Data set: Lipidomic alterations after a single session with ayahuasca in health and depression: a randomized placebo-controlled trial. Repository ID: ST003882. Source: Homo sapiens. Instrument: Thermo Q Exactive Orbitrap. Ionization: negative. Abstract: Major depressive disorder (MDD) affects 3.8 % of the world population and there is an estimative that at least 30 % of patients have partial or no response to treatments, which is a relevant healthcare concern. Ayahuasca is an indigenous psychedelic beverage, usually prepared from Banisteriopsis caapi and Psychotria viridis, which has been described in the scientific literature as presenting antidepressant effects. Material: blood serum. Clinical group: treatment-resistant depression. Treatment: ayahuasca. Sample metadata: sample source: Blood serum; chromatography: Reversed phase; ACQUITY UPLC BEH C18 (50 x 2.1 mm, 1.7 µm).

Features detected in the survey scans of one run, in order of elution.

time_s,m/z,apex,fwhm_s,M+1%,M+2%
534,141.0111,3.1e5,6,-,-
534,359.1711,2.4e5,47,-,-
534,841.5783,2.1e5,18,-,-
534,717.4623,2.0e5,25,-,-
534,603.3062,1.9e5,4,-,-
534,625.2868,1.9e5,4,-,-
534,629.3399,1.8e5,9,-,-
534,333.1557,1.7e5,11,-,-
534,259.1555,1.6e5,9,-,-
534,509.3158,1.5e5,10,-,-
534,357.1921,1.5e5,5,-,-
534,217.1081,1.4e5,8,-,-
534,199.1340,1.3e5,4,-,-
534,259.1187,1.3e5,13,-,-
535,325.3113,4.1e5,16,-,-
535,465.5835,3.1e5,4,-,-
535,693.3019,2.9e5,20,-,-
535,243.1603,1.4e5,7,-,-
535,605.2504,1.3e5,15,-,-
535,168.0302,1.1e5,10,-,-
535,217.0135,4.3e5,26,-,-
535,465.3615,3.7e5,25,-,-
535,621.2623,2.1e5,17,-,-
535,172.1424,2.0e5,25,-,-
535,545.2289,1.9e5,8,-,-
535,387.2033,1.8e5,25,-,-
535,274.9621,1.8e5,20,-,-
536,329.1607,2.3e5,35,-,-
536,318.9953,2.1e5,6,-,-
536,762.5891,1.5e5,9,-,-
536,173.1182,1.2e5,9,-,-
537,137.0274,4.0e5,4,-,-
537,141.0112,3.1e5,5,-,-
537,525.3097,2.6e5,59,-,-
537,434.9326,2.1e5,54,-,-
537,401.2189,2.0e5,7,-,-
537,165.0408,1.2e5,4,-,-
537,201.0769,1.1e5,10,-,-
538,215.0099,3.8e5,5,-,-
538,446.2608,2.2e5,17,-,-
538,461.2405,1.8e5,6,-,-
538,642.2632,1.6e5,4,-,-
538,677.2913,1.5e5,15,-,-
538,794.5695,1.4e5,5,-,-
538,224.9930,1.9e5,9,-,-
538,567.2249,1.6e5,4,-,-
538,283.1916,1.5e5,18,-,-
538,516.9352,1.5e5,7,-,-
538,336.9101,1.5e5,6,-,-
538,633.3259,1.5e5,7,-,-
538,183.0331,1.4e5,4,-,-
539,211.1341,2.3e5,71,-,-
539,431.2286,1.9e5,11,-,-
539,141.0615,1.7e5,55,-,-
539,390.2952,1.4e5,12,-,-
539,259.1554,1.0e5,7,-,-
540,507.4781,5.4e5,24,-,-
540,466.3375,3.4e5,6,-,-
540,793.5684,3.2e5,9,-,-
540,116.3284,2.8e5,57,-,-
540,298.1566,2.0e5,7,-,-
540,434.8607,1.9e5,9,-,-
540,466.5772,1.9e5,47,-,-
540,561.3253,1.8e5,13,-,-
540,112.9823,1.7e5,9,-,-
540,745.4934,1.6e5,7,-,-
540,517.2802,1.5e5,5,-,-
540,327.1450,1.5e5,9,-,-
541,465.0479,4.2e5,19,-,-
541,693.2476,4.1e5,38,67,-
541,839.5740,2.4e5,35,-,-
541,173.0819,2.2e5,12,-,-
541,563.2357,1.9e5,5,-,-
541,140.9724,1.7e5,78,-,-
541,541.3473,1.6e5,12,-,-
541,369.3019,1.6e5,6,-,-
541,116.4532,1.4e5,71,-,-
541,156.9441,1.4e5,12,-,-
541,255.9491,1.2e5,4,-,-
541,356.9649,1.8e5,24,-,-
541,248.0799,1.8e5,9,-,-
541,301.1296,1.5e5,6,-,-
541,216.0044,1.5e5,7,-,-
541,200.1739,1.3e5,9,-,-
542,137.0274,3.2e5,4,-,-
542,396.9835,2.3e5,30,-,-
542,407.2939,2.0e5,12,-,-
542,200.9452,1.6e5,6,-,-
542,625.2870,1.6e5,10,-,-
542,485.2140,1.5e5,9,-,-
542,345.1558,1.4e5,3,-,-
542,747.3311,1.4e5,4,-,-
542,411.3485,1.4e5,4,-,-
542,209.9689,1.1e5,5,-,-
543,346.1774,5.6e5,5,-,-
543,586.3332,3.3e5,6,-,-
543,336.9644,2.1e5,19,-,-
543,116.2039,1.7e5,51,-,-
543,217.0881,1.6e5,64,-,-
543,520.3515,1.6e5,8,-,-
543,421.2914,1.5e5,4,-,-
543,209.0045,1.4e5,8,-,-
543,229.0448,1.2e5,7,-,-
543,463.3284,1.1e5,4,-,-
543,141.0112,3.0e5,9,-,-
543,621.2081,2.1e5,12,-,-
543,126.9050,1.8e5,7,-,-
543,239.1290,1.6e5,14,-,-
543,241.1446,1.4e5,8,-,-
543,157.0506,1.4e5,9,-,-
543,343.1760,1.4e5,7,-,-
544,137.0273,3.8e5,4,-,-
544,698.3290,3.6e5,17,-,-
544,563.2764,3.2e5,13,-,-
544,843.5940,2.6e5,17,-,-
544,353.3423,2.4e5,8,-,-
544,788.6012,2.4e5,31,-,-
544,300.2629,2.3e5,19,-,-
544,522.2388,2.2e5,7,-,-
544,551.3435,2.0e5,11,-,-
544,495.3180,1.9e5,22,-,-
544,299.1866,1.7e5,8,-,-
544,199.1341,1.4e5,15,-,-
545,465.0383,4.6e5,17,37,-
545,479.3057,1.6e5,9,-,-
546,597.2181,2.6e5,16,-,-
546,298.1567,1.9e5,7,-,-
546,162.0197,1.5e5,5,-,-
546,361.1869,1.4e5,11,-,-
546,448.9971,1.3e5,6,-,-
546,229.1081,1.3e5,10,-,-
546,125.0971,1.3e5,7,-,-
546,763.5970,2.9e5,9,-,-
546,401.2188,2.7e5,4,-,-
546,465.2342,2.6e5,6,-,-
546,242.1764,2.6e5,12,-,-
546,284.0306,2.1e5,40,-,-
546,852.6141,1.9e5,9,-,-
546,370.8691,1.9e5,31,-,-
546,535.3862,1.7e5,6,-,-
546,379.2527,1.4e5,8,-,-
547,775.6134,5.8e5,4,-,-
547,557.3006,5.2e5,81,-,-
547,537.4875,2.0e5,22,-,-
547,180.0667,1.8e5,15,-,-
547,677.2919,1.7e5,5,-,-
547,331.1766,1.7e5,51,-,-
547,509.3159,1.7e5,24,-,-
547,320.9973,1.4e5,7,-,-
547,317.1969,1.4e5,4,-,-
547,285.2078,1.2e5,9,-,-
548,203.0297,2.7e5,35,-,-
548,747.3311,2.1e5,4,-,-
548,256.9461,2.0e5,6,-,-
548,318.9954,1.9e5,14,-,-
548,299.1496,1.8e5,4,-,-
548,127.0401,1.6e5,8,-,-
548,418.9138,1.6e5,6,-,-
548,442.2855,1.3e5,4,-,-
548,327.2541,1.2e5,5,-,-
548,403.1968,1.1e5,4,-,-
548,367.3584,2.9e5,18,-,-
548,259.1189,1.9e5,19,-,-
548,946.5789,1.5e5,5,-,-
548,239.0946,1.4e5,8,-,-
548,174.9926,1.2e5,7,-,-
549,787.5979,4.9e5,20,-,-
549,800.5820,1.9e5,35,-,-
549,345.1557,1.7e5,24,-,-
549,364.9858,1.7e5,4,-,-
550,802.5597,2.5e5,12,-,-
550,141.0112,2.4e5,9,-,-
550,827.6007,2.2e5,3,-,-
550,264.9463,1.9e5,35,-,-
550,463.3285,1.8e5,28,-,-
550,532.2869,1.8e5,12,-,-
550,241.1446,1.4e5,28,-,-
551,365.0319,2.5e5,48,-,-
551,619.3252,1.5e5,4,-,-
551,285.1348,1.0e5,9,-,-
551,365.3428,2.9e5,7,-,-
551,375.1666,1.8e5,26,-,-
551,475.2541,1.4e5,6,-,-
551,227.1290,1.2e5,5,-,-
552,217.0898,1.6e5,10,-,-
552,213.0155,1.5e5,6,-,-
552,617.2683,1.3e5,7,-,-
552,845.6767,1.3e5,4,-,-
553,830.5917,2.0e5,37,-,-
553,302.9992,1.9e5,39,-,-
553,276.9316,1.6e5,11,-,-
553,457.9985,1.4e5,8,-,-
554,169.9288,3.3e5,63,-,-
554,340.3301,2.1e5,11,-,-
554,522.2390,1.8e5,7,-,-
554,890.5907,1.5e5,12,-,-
554,669.2572,1.5e5,10,-,-
554,517.2798,1.4e5,3,-,-
554,361.0120,1.2e5,6,-,-
554,217.0139,4.1e5,38,-,-
